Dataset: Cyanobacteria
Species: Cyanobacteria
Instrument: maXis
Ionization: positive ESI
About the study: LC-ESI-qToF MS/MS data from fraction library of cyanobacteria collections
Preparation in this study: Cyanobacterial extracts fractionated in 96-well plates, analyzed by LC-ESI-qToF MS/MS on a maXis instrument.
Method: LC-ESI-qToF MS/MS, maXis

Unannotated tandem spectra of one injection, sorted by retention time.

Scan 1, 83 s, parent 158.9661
strong (>30%): 116.004 106.998 97.994
medium (5-30%): 117.002 137.000 116.974 106.964 146.006 124.974 147.002 133.976 115.969 137.063 108.000 126.006 142.986 106.939 108.991 155.014 128.011 125.013 142.965

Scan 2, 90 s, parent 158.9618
strong (>30%): 116.005
medium (5-30%): 106.999 97.992 146.006 137.002 107.997 90.981 133.978 97.969 138.934 116.975 141.956 137.998 117.003 125.010 128.951 134.986 118.005 147.002 120.020 81.063 98.990

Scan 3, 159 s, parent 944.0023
strong (>30%): 943.996
medium (5-30%): 354.286 842.198 744.700 459.858 774.186 453.835 809.127 408.377 738.175 473.847 778.850 820.906 840.715 228.129 786.696 800.139 832.672 753.695

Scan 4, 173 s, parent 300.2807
strong (>30%): 300.277
medium (5-30%): 263.733 220.100 219.101 209.157 221.108 137.133 260.987 208.073 243.724 171.032 238.083 261.186 263.124 283.182 285.108 194.999 268.089 230.075 211.029 191.182 220.936

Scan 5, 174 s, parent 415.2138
strong (>30%): 219.099
medium (5-30%): 220.105 415.209 221.105 364.029 260.126 217.048 183.083 359.094 144.071 105.071 413.212 313.021 337.066 116.031 375.171 388.177 260.104 412.215 225.019 263.124 299.085

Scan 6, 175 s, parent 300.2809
strong (>30%): 220.099 140.144 162.982 227.948 219.095 221.114 263.727 238.016 242.077 129.040 239.021 199.108 259.119 171.128 271.076 282.252 170.993 209.147 261.180 173.110 269.075 269.911

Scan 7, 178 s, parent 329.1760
strong (>30%): 327.144 217.165 271.166 140.140 243.084 251.071 246.079 109.105 235.997 285.276 175.902 253.128 294.107 212.066 227.072 241.115 192.950 294.288 272.174 327.298 187.090 213.119

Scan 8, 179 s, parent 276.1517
strong (>30%): 276.150 159.091
medium (5-30%): 160.096 130.070 171.115 213.110 191.067 243.109 197.013 226.098 257.137 197.120 234.952 196.925 204.133 215.111 261.148 241.112 236.954 247.069 236.927 221.107

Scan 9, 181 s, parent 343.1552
strong (>30%): 107.086 231.135 221.054 205.124 265.116 103.014 198.965 265.170 289.091 201.130 250.078 302.038 308.962 226.092 135.011 215.144 313.116 321.080 244.869 285.138 198.121 325.255

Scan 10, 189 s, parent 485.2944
strong (>30%): 470.291 466.319 475.698 413.266 451.247 412.290 210.018 441.178 305.155 431.181 483.185 135.076 209.128 481.039 415.202 317.126 326.128 207.135 351.172 482.144 337.245 471.233

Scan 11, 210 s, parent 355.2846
strong (>30%): 355.281 353.170
medium (5-30%): 95.090 300.369 109.102 288.921 244.010 353.049 276.942 295.133 279.078 127.117 265.213 303.118 324.928 328.945 205.047 212.907 282.881 147.077 320.887 120.044

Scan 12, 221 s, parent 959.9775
strong (>30%): 959.967
medium (5-30%): 877.676 769.236 849.572 849.798 865.583 876.762 766.760 280.143 551.183 574.049 874.135 448.213 745.471 837.744 414.870 489.105 869.593 810.622 847.954 897.933 933.916
